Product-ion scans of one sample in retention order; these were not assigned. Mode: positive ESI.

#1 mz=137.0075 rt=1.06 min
89.981 (7) 90.007 (5) 97.996 (47) 98.992 (6) 99.992 (5) 106.034 (5) 106.999 (100) 107.998 (19) 108.019 (5) 114.998 (4) 116.005 (69) 117.005 (7) 117.849 (4) 118.014 (6) 119.003 (3) 120.987 (7) 123.991 (11) 125.008 (16) 128.014 (5) 132.939 (6) 134.980 (4) 135.121 (5) 137.008 (7)

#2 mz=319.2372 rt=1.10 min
57.901 (3) 134.961 (3) 143.989 (4) 145.100 (4) 147.948 (5) 149.027 (4) 162.973 (100) 163.973 (6) 164.931 (4) 170.009 (3) 176.007 (5) 180.983 (31) 181.024 (3) 181.987 (3) 192.977 (5) 197.979 (3) 198.994 (3) 203.999 (3) 207.105 (4) 209.037 (5) 210.989 (4) 217.033 (3) 221.150 (4) 238.834 (4) 239.973 (3) 240.986 (50) 241.069 (4) 241.093 (3) 242.986 (10) 258.996 (7) 261.147 (4) 280.055 (4) 286.222 (3) 299.074 (6) 317.083 (3) 317.177 (4)

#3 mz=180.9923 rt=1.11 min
95.010 (7) 97.967 (7) 101.004 (100) 102.009 (7) 103.002 (21) 105.982 (21) 113.917 (6) 113.991 (8) 114.983 (7) 115.858 (6) 116.003 (7) 116.907 (7) 117.998 (7) 118.921 (7) 120.013 (8) 123.990 (44) 124.018 (8) 124.995 (8) 127.971 (7) 134.917 (11) 134.951 (7) 135.929 (6) 140.009 (9) 141.008 (9) 141.955 (10) 144.001 (7) 144.929 (7) 144.987 (28) 148.996 (6) 149.938 (13) 150.957 (6) 153.124 (6) 159.005 (6) 159.968 (7) 162.974 (6) 163.974 (8)

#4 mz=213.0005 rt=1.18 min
92.969 (6) 97.995 (30) 99.996 (9) 106.112 (5) 107.001 (32) 116.006 (14) 116.963 (6) 117.004 (8) 132.137 (7) 134.977 (8) 135.049 (19) 137.000 (93) 137.999 (13) 143.997 (5) 146.007 (100) 147.004 (12) 149.008 (6) 152.986 (5) 170.916 (5) 175.027 (6) 176.010 (31) 176.991 (6) 177.010 (7) 187.009 (5) 191.055 (6) 197.042 (6) 198.136 (7) 202.110 (7)

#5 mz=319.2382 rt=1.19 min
162.908 (2) 162.974 (100) 164.969 (6) 165.970 (3) 170.012 (2) 180.984 (28) 181.963 (2) 194.020 (2) 200.048 (2) 240.987 (77) 241.992 (5) 242.982 (9) 246.934 (3) 258.996 (6) 275.208 (2) 317.086 (4)

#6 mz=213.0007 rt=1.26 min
95.048 (7) 97.994 (7) 101.004 (8) 106.998 (27) 108.002 (9) 116.006 (18) 117.004 (10) 125.010 (14) 130.005 (7) 135.052 (15) 135.086 (8) 137.001 (80) 137.995 (6) 146.007 (100) 168.924 (6) 176.009 (39) 177.007 (6) 179.952 (5) 182.122 (5) 185.919 (8) 194.975 (6) 196.989 (7)

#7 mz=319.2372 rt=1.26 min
55.946 (7) 64.093 (5) 79.097 (4) 107.084 (4) 116.003 (6) 118.984 (5) 136.999 (7) 162.973 (100) 163.978 (5) 166.995 (4) 180.985 (47) 181.968 (6) 182.984 (5) 184.976 (4) 188.962 (5) 209.104 (6) 211.849 (6) 218.984 (6) 239.031 (4) 240.988 (56) 241.989 (6) 242.998 (8) 258.998 (4) 259.982 (4) 275.059 (4) 317.124 (4) 317.188 (5)

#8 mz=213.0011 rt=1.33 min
55.931 (3) 97.994 (18) 98.986 (4) 101.007 (3) 105.069 (3) 106.888 (3) 106.999 (14) 108.006 (4) 115.935 (3) 116.004 (22) 118.926 (3) 125.987 (3) 134.033 (3) 134.979 (6) 135.055 (7) 137.002 (63) 137.054 (3) 137.964 (3) 138.004 (6) 139.845 (4) 146.007 (100) 147.004 (12) 172.049 (2) 176.008 (31) 177.009 (3) 179.153 (3) 180.949 (3) 183.081 (3) 184.070 (3) 184.095 (3) 186.954 (3) 194.992 (3) 199.013 (3)

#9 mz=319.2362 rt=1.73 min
55.067 (5) 134.112 (8) 147.947 (8) 158.965 (5) 162.973 (100) 163.973 (9) 164.969 (10) 167.952 (5) 174.096 (7) 180.982 (32) 210.969 (6) 233.069 (5) 240.108 (6) 240.247 (7) 240.988 (39) 241.988 (4) 242.980 (7) 244.221 (6) 244.971 (5) 253.918 (5) 259.000 (8) 259.949 (5) 298.961 (6) 317.081 (7) 317.208 (6)

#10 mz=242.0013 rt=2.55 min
109.100 (5) 135.051 (9) 147.124 (8) 162.974 (100) 163.075 (7) 163.975 (14) 164.045 (8) 164.968 (10) 164.999 (9) 166.973 (6) 168.964 (7) 180.072 (8) 180.983 (29) 182.981 (9) 184.994 (8) 192.968 (7) 198.962 (8) 198.995 (14) 200.008 (8) 201.186 (9) 208.103 (9) 209.103 (7) 212.176 (9) 213.035 (8) 216.991 (11) 229.052 (8) 232.890 (8)

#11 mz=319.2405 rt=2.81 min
116.967 (6) 121.098 (8) 122.975 (6) 125.105 (7) 143.003 (6) 147.950 (6) 156.074 (7) 162.974 (32) 164.971 (6) 165.088 (6) 171.112 (6) 177.125 (8) 180.985 (12) 181.082 (6) 183.117 (6) 198.995 (6) 210.119 (8) 223.100 (6) 226.073 (6) 232.112 (6) 238.998 (6) 239.056 (6) 239.092 (8) 240.984 (37) 241.105 (100) 242.010 (6) 242.109 (12) 242.983 (10) 276.098 (7) 284.204 (7) 289.065 (6) 300.031 (6) 303.220 (7) 317.087 (16) 317.142 (6) 317.216 (7)

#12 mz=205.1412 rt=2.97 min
102.003 (11) 106.995 (12) 116.058 (16) 118.951 (14) 123.006 (11) 130.031 (17) 134.979 (15) 138.052 (12) 141.977 (13) 144.004 (11) 144.047 (13) 145.004 (10) 146.089 (11) 147.116 (17) 153.016 (20) 160.062 (10) 162.018 (24) 163.015 (18) 163.044 (11) 163.087 (10) 164.003 (12) 167.073 (11) 168.016 (15) 171.021 (14) 177.047 (25) 178.120 (100) 178.178 (11) 179.119 (15) 180.986 (13) 183.020 (11) 184.010 (20) 187.122 (14) 192.017 (11) 193.103 (13) 196.968 (11)

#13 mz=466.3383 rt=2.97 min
158.081 (16) 159.121 (11) 169.992 (10) 193.086 (10) 199.029 (10) 199.144 (15) 227.143 (20) 233.116 (12) 241.106 (31) 242.100 (11) 247.129 (16) 249.108 (19) 249.146 (15) 251.815 (10) 253.102 (9) 255.120 (10) 285.988 (10) 292.030 (10) 297.120 (18) 312.092 (9) 319.241 (13) 327.154 (10) 337.249 (44) 338.154 (10) 338.254 (9) 384.967 (10) 401.081 (10) 412.284 (100) 413.283 (60) 430.294 (60) 431.308 (16) 432.295 (13) 434.176 (11) 448.307 (10) 449.301 (11) 451.198 (10)

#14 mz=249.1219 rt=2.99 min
94.042 (28) 97.031 (32) 117.068 (34) 126.890 (28) 134.037 (33) 134.984 (29) 135.080 (26) 142.070 (35) 145.103 (29) 146.065 (33) 147.101 (30) 151.035 (27) 157.050 (100) 157.103 (57) 158.055 (32) 158.095 (27) 163.087 (26) 174.799 (25) 177.048 (28) 178.057 (32) 183.123 (26) 185.029 (26) 185.081 (28) 190.963 (26) 191.103 (29) 199.113 (26) 202.122 (26) 203.061 (26) 206.132 (36) 207.078 (26) 211.029 (30) 213.150 (32) 229.093 (26) 238.762 (29) 247.092 (24) 247.131 (35)

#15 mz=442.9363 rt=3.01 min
105.068 (21) 113.009 (11) 123.006 (13) 123.079 (11) 131.086 (12) 148.051 (11) 163.074 (11) 169.048 (100) 176.937 (15) 181.028 (13) 185.042 (12) 199.071 (12) 204.922 (13) 225.072 (12) 232.051 (15) 255.122 (42) 256.953 (12) 259.079 (13) 260.066 (12) 260.118 (11) 281.062 (16) 284.081 (11) 287.076 (12) 294.865 (12) 300.079 (15) 325.082 (12) 333.166 (13) 339.102 (13) 341.223 (11) 365.028 (12) 368.880 (12) 370.865 (17) 397.145 (12) 404.936 (11) 405.669 (11) 440.908 (35)

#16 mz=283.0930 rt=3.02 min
99.084 (17) 129.073 (16) 131.025 (16) 137.970 (19) 153.046 (17) 156.064 (16) 165.091 (16) 165.132 (16) 167.077 (17) 169.067 (16) 173.130 (16) 177.109 (16) 183.034 (16) 183.071 (19) 183.098 (16) 184.066 (19) 188.073 (19) 200.111 (18) 203.109 (16) 205.130 (65) 207.147 (19) 213.037 (17) 218.999 (18) 223.167 (16) 224.133 (19) 237.230 (17) 238.116 (20) 239.089 (100) 244.107 (17) 245.103 (27) 252.102 (17) 265.155 (17) 265.177 (23) 281.066 (25) 281.134 (43) 281.171 (35)

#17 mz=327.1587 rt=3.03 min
107.080 (46) 136.894 (35) 137.060 (40) 148.039 (44) 151.078 (41) 156.174 (38) 164.064 (47) 165.085 (35) 175.120 (37) 191.106 (42) 197.130 (36) 201.165 (38) 203.024 (38) 204.102 (43) 209.053 (48) 211.059 (38) 213.073 (100) 218.090 (43) 223.098 (42) 242.149 (37) 245.122 (39) 247.131 (45) 249.144 (36) 253.742 (43) 269.090 (37) 270.080 (45) 273.228 (38) 277.070 (46) 284.070 (42) 285.090 (37) 287.116 (39) 296.734 (36) 309.115 (38) 324.080 (37) 325.120 (42) 325.157 (41)

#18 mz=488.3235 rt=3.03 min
255.121 (100) 256.124 (12) 257.124 (4) 444.912 (3)

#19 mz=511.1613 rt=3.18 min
111.038 (5) 135.067 (4) 161.104 (5) 188.090 (4) 209.057 (5) 211.081 (5) 233.102 (5) 251.122 (10) 251.160 (5) 254.101 (4) 255.119 (19) 255.164 (4) 263.124 (41) 264.125 (18) 265.097 (4) 265.141 (18) 266.122 (4) 266.144 (8) 267.120 (6) 269.135 (100) 280.066 (5) 290.146 (4) 291.160 (4) 293.109 (4) 304.181 (4) 306.096 (4) 335.156 (5) 358.198 (4) 367.137 (4) 381.694 (4) 384.691 (4) 386.198 (5) 401.703 (4) 407.743 (4) 452.101 (5) 509.259 (6)

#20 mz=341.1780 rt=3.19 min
99.044 (25) 114.006 (25) 117.091 (29) 125.062 (31) 143.095 (27) 148.045 (30) 148.811 (36) 153.092 (25) 154.076 (34) 159.048 (27) 167.030 (24) 173.011 (25) 181.120 (33) 182.046 (32) 191.197 (29) 203.056 (31) 207.099 (25) 223.101 (28) 234.983 (30) 238.034 (25) 240.245 (31) 251.150 (27) 255.066 (28) 257.107 (26) 258.107 (32) 261.110 (100) 263.125 (54) 265.140 (26) 268.034 (28) 275.104 (29) 279.069 (25) 293.137 (30) 303.301 (25) 309.077 (28) 339.110 (27) 339.138 (37)

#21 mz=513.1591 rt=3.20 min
255.119 (3) 263.125 (5) 264.126 (3) 265.140 (13) 266.142 (3) 269.135 (100) 270.139 (13)

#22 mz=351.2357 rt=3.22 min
85.030 (23) 131.084 (27) 145.107 (22) 165.153 (23) 166.129 (23) 173.095 (22) 173.131 (42) 175.119 (24) 180.987 (23) 193.125 (33) 201.126 (22) 205.021 (25) 207.094 (23) 218.151 (37) 231.168 (37) 255.178 (25) 257.044 (26) 263.131 (24) 269.135 (100) 271.147 (30) 272.152 (24) 274.995 (23) 283.081 (33) 285.811 (23) 286.184 (24) 291.165 (26) 297.006 (27) 299.229 (24) 316.195 (24) 318.176 (23) 331.161 (23) 331.189 (23) 333.167 (27) 345.095 (26) 349.163 (66) 349.200 (38)

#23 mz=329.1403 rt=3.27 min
95.051 (14) 99.083 (19) 101.002 (14) 131.081 (17) 133.104 (14) 139.113 (15) 143.035 (29) 149.059 (14) 155.108 (14) 157.102 (17) 158.101 (14) 167.110 (16) 175.111 (19) 187.134 (17) 203.107 (14) 211.166 (14) 217.132 (15) 221.079 (25) 233.008 (14) 233.111 (14) 239.087 (23) 247.135 (15) 249.102 (21) 249.124 (17) 251.097 (18) 251.127 (32) 257.101 (27) 267.211 (14) 270.052 (14) 284.346 (14) 285.112 (16) 286.302 (19) 292.119 (15) 293.173 (21) 311.224 (16) 327.142 (100)

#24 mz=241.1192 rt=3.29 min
103.050 (17) 109.064 (18) 109.101 (37) 121.042 (17) 128.127 (23) 144.094 (16) 145.101 (17) 151.072 (16) 154.081 (19) 155.088 (17) 156.105 (17) 162.974 (72) 164.892 (16) 164.974 (20) 166.047 (16) 167.033 (16) 170.055 (17) 172.085 (22) 177.847 (23) 179.104 (31) 180.134 (25) 180.985 (58) 181.127 (27) 181.201 (17) 185.076 (21) 195.102 (27) 198.993 (29) 199.083 (20) 203.104 (92) 207.031 (18) 209.043 (23) 210.013 (16) 212.129 (16) 222.163 (17) 227.060 (18) 239.125 (100)

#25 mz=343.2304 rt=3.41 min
89.087 (18) 121.099 (17) 124.071 (16) 141.071 (16) 151.079 (18) 151.118 (14) 161.094 (21) 170.060 (17) 173.133 (14) 175.055 (17) 183.072 (20) 185.138 (17) 195.102 (21) 195.155 (15) 199.032 (33) 205.085 (18) 207.988 (15) 215.063 (18) 220.135 (15) 221.105 (14) 229.085 (15) 229.124 (15) 237.115 (18) 242.116 (15) 243.058 (15) 253.159 (14) 278.089 (17) 281.216 (15) 296.097 (15) 296.231 (16) 300.127 (14) 307.192 (52) 340.389 (14) 340.775 (15) 341.022 (41) 341.158 (100)

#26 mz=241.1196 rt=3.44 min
101.869 (13) 107.084 (17) 134.977 (15) 136.117 (14) 139.077 (14) 147.084 (19) 149.093 (25) 157.993 (14) 158.150 (13) 162.973 (100) 171.175 (15) 176.078 (16) 180.064 (14) 180.083 (15) 180.986 (32) 185.102 (14) 186.073 (16) 188.046 (14) 189.172 (16) 195.103 (17) 197.114 (14) 198.126 (15) 201.090 (14) 202.013 (13) 202.086 (14) 210.111 (15) 211.072 (13) 212.084 (15) 213.118 (16) 217.037 (14) 221.099 (14) 221.122 (13) 223.163 (15) 225.189 (14) 226.175 (13) 239.126 (13)

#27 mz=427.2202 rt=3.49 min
105.071 (27) 133.093 (26) 135.081 (24) 169.101 (24) 175.079 (25) 180.986 (32) 185.102 (31) 186.089 (27) 190.065 (24) 191.106 (26) 196.893 (24) 204.097 (27) 206.132 (25) 213.078 (25) 217.064 (27) 223.065 (25) 223.094 (30) 223.129 (30) 231.900 (26) 237.103 (41) 247.170 (26) 259.134 (26) 264.067 (27) 269.105 (35) 270.947 (26) 305.212 (32) 308.164 (27) 321.231 (25) 336.713 (25) 337.157 (31) 347.187 (34) 365.152 (24) 406.125 (33) 407.225 (25) 408.258 (24) 425.250 (100)

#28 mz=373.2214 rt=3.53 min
105.069 (46) 110.032 (32) 135.078 (40) 179.072 (35) 179.102 (37) 187.095 (34) 191.069 (51) 199.109 (42) 214.912 (45) 227.141 (43) 229.117 (33) 231.097 (48) 235.120 (31) 235.172 (31) 245.119 (31) 245.157 (38) 246.121 (66) 253.087 (40) 253.191 (43) 261.109 (30) 268.145 (47) 285.144 (38) 285.941 (32) 286.145 (40) 287.134 (50) 287.198 (57) 294.133 (43) 315.194 (36) 316.190 (40) 327.156 (40) 341.174 (34) 355.183 (41) 370.208 (45) 371.135 (35) 371.184 (100) 371.219 (45)

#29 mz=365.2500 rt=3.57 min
95.087 (24) 123.159 (23) 134.102 (23) 136.982 (22) 143.090 (24) 149.096 (23) 151.079 (23) 152.116 (22) 159.120 (36) 165.094 (22) 173.073 (22) 175.074 (23) 185.130 (31) 201.166 (22) 207.103 (46) 217.127 (25) 221.194 (26) 222.082 (22) 235.204 (23) 239.119 (25) 241.089 (26) 253.130 (30) 253.212 (94) 265.137 (32) 286.308 (49) 287.127 (26) 287.162 (25) 287.187 (24) 309.154 (22) 314.106 (22) 317.134 (24) 318.019 (25) 328.040 (23) 332.191 (29) 363.211 (100) 363.241 (50)

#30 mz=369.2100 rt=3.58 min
99.043 (49) 109.100 (55) 139.110 (48) 149.105 (49) 162.068 (48) 173.100 (50) 179.102 (50) 187.125 (56) 190.944 (49) 191.068 (97) 198.110 (50) 199.074 (56) 227.103 (70) 231.094 (77) 233.150 (62) 235.203 (100) 243.070 (52) 265.143 (88) 289.173 (72) 290.189 (94) 291.148 (65) 293.045 (53) 306.093 (57) 309.175 (50) 325.141 (73) 327.184 (83) 328.667 (56) 331.179 (65) 332.219 (55) 336.688 (50) 351.287 (81) 353.177 (61) 363.216 (77) 366.236 (50) 367.165 (100) 367.225 (99)

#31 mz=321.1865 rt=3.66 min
107.105 (19) 121.068 (19) 128.079 (20) 131.092 (18) 147.081 (17) 162.973 (100) 164.150 (17) 175.150 (17) 178.080 (19) 180.984 (35) 187.153 (17) 195.066 (18) 196.012 (18) 199.151 (17) 205.057 (19) 205.110 (19) 222.083 (23) 223.131 (17) 223.175 (20) 237.114 (18) 240.986 (66) 241.111 (18) 242.003 (34) 257.063 (19) 258.043 (20) 260.207 (19) 264.139 (17) 267.179 (27) 269.123 (22) 273.179 (17) 275.170 (19) 283.214 (29) 288.207 (25) 301.213 (19) 319.153 (30) 319.224 (25)

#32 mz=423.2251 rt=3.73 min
97.065 (22) 115.058 (18) 121.101 (24) 128.068 (16) 129.090 (15) 152.986 (15) 157.106 (15) 171.118 (15) 183.103 (18) 195.069 (22) 206.098 (17) 209.057 (18) 210.108 (18) 223.092 (16) 266.050 (17) 272.043 (16) 291.116 (16) 301.159 (16) 308.066 (16) 309.126 (16) 321.181 (17) 324.234 (18) 326.165 (16) 327.179 (15) 337.682 (19) 343.181 (30) 345.199 (28) 348.651 (16) 360.884 (15) 364.199 (16) 369.191 (17) 371.094 (17) 420.236 (28) 420.278 (17) 421.204 (17) 421.255 (100)

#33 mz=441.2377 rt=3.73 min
95.087 (53) 123.042 (58) 132.994 (51) 194.103 (53) 199.049 (59) 221.004 (58) 233.068 (48) 235.026 (52) 237.110 (69) 240.077 (54) 245.125 (49) 251.126 (52) 252.128 (55) 265.090 (60) 279.158 (52) 286.133 (52) 293.153 (55) 296.118 (55) 297.170 (48) 301.218 (52) 302.082 (100) 309.145 (54) 330.220 (59) 337.159 (61) 341.208 (54) 345.193 (87) 353.038 (57) 360.155 (59) 362.208 (58) 363.175 (51) 363.203 (62) 393.190 (57) 403.224 (52) 408.077 (61) 433.185 (53) 439.240 (52)

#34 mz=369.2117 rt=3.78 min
127.058 (9) 136.040 (9) 137.091 (8) 141.095 (9) 143.078 (8) 149.063 (11) 164.068 (16) 173.136 (10) 207.097 (21) 208.105 (9) 214.917 (16) 220.939 (10) 221.113 (20) 241.104 (26) 251.124 (37) 252.130 (12) 252.186 (10) 268.265 (23) 276.200 (10) 284.143 (11) 285.100 (12) 287.198 (9) 291.194 (10) 293.173 (16) 311.070 (9) 325.141 (14) 327.193 (9) 331.122 (9) 333.208 (14) 338.223 (9) 351.191 (10) 351.261 (10) 367.157 (12) 367.204 (31) 367.246 (100) 367.696 (13)

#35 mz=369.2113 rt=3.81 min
107.086 (23) 111.095 (12) 116.983 (13) 119.087 (17) 121.106 (13) 123.126 (14) 136.078 (14) 136.110 (16) 141.091 (16) 155.107 (12) 163.085 (13) 170.928 (12) 173.133 (15) 186.176 (12) 195.093 (13) 203.100 (12) 207.100 (51) 208.114 (13) 208.145 (14) 213.080 (14) 221.116 (35) 229.102 (12) 239.165 (13) 261.108 (19) 263.027 (13) 271.156 (13) 286.092 (15) 293.138 (13) 311.156 (13) 317.214 (19) 333.202 (31) 334.173 (12) 334.203 (19) 340.147 (15) 367.208 (89) 367.243 (100)

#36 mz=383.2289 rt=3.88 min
109.063 (25) 147.075 (25) 151.118 (22) 158.050 (24) 173.115 (25) 187.021 (23) 187.043 (32) 189.122 (23) 193.049 (31) 200.035 (24) 201.098 (27) 202.126 (22) 208.056 (25) 215.051 (22) 216.080 (24) 217.160 (23) 224.073 (26) 241.104 (60) 251.090 (24) 255.174 (23) 260.176 (23) 267.177 (24) 279.158 (100) 293.097 (25) 300.092 (27) 305.167 (31) 321.677 (24) 341.068 (55) 345.171 (32) 359.098 (27) 369.187 (23) 379.063 (25) 380.255 (39) 381.119 (34) 381.215 (77) 381.261 (44)

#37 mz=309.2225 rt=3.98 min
107.047 (18) 113.058 (17) 118.070 (19) 119.089 (17) 125.066 (17) 131.084 (18) 152.948 (18) 154.937 (17) 157.054 (17) 174.041 (23) 175.150 (18) 182.156 (18) 183.089 (21) 206.122 (23) 211.114 (17) 215.144 (21) 220.118 (17) 230.959 (23) 231.059 (20) 231.163 (21) 235.151 (17) 235.178 (17) 240.080 (18) 247.042 (19) 248.901 (18) 249.094 (21) 249.146 (18) 250.974 (26) 259.051 (18) 275.210 (19) 279.967 (19) 291.198 (29) 292.201 (24) 293.211 (38) 295.194 (29) 307.189 (100)

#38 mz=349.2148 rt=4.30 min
100.955 (47) 109.106 (47) 115.083 (39) 121.063 (68) 139.134 (63) 145.101 (39) 147.118 (36) 157.120 (39) 159.115 (37) 161.142 (36) 162.973 (55) 164.057 (42) 173.020 (44) 181.053 (50) 183.090 (47) 196.081 (40) 205.050 (44) 207.136 (40) 220.099 (48) 223.056 (38) 228.152 (37) 259.089 (37) 265.090 (47) 269.142 (38) 273.141 (60) 273.179 (65) 279.161 (37) 290.926 (38) 304.275 (40) 305.219 (40) 313.175 (37) 327.175 (56) 331.157 (37) 347.182 (69) 347.214 (100) 347.253 (56)

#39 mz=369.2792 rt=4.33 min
98.963 (25) 99.086 (23) 105.071 (49) 113.022 (25) 123.119 (24) 137.133 (24) 143.041 (33) 151.000 (23) 177.130 (23) 207.084 (26) 243.176 (37) 244.126 (24) 253.174 (30) 254.184 (24) 255.136 (25) 259.169 (23) 265.194 (26) 283.190 (83) 289.179 (74) 290.183 (47) 291.151 (31) 291.195 (53) 293.210 (65) 295.188 (100) 296.192 (38) 297.098 (23) 303.234 (24) 317.186 (25) 323.177 (27) 323.215 (38) 325.175 (25) 331.173 (26) 343.193 (43) 351.248 (63) 367.121 (24) 367.241 (44)

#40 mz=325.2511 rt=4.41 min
105.068 (19) 111.010 (17) 117.070 (18) 134.113 (18) 135.078 (21) 137.065 (18) 141.071 (21) 166.100 (18) 167.088 (20) 171.110 (28) 173.015 (17) 179.143 (19) 183.117 (19) 188.242 (18) 201.120 (23) 205.042 (18) 223.091 (26) 231.170 (17) 235.129 (18) 253.042 (19) 257.151 (18) 259.076 (21) 261.078 (17) 262.037 (28) 267.208 (21) 268.118 (21) 277.181 (100) 279.229 (21) 299.154 (23) 305.209 (44) 307.019 (21) 309.241 (35) 323.156 (18) 323.178 (21) 323.218 (75) 323.729 (23)

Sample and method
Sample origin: Cyanobacteria
Acquired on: maXis
Preparation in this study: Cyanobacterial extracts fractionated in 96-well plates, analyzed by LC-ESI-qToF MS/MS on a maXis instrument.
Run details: method: LC-ESI-qToF MS/MS, maXis
Dataset: Cyanobacteria
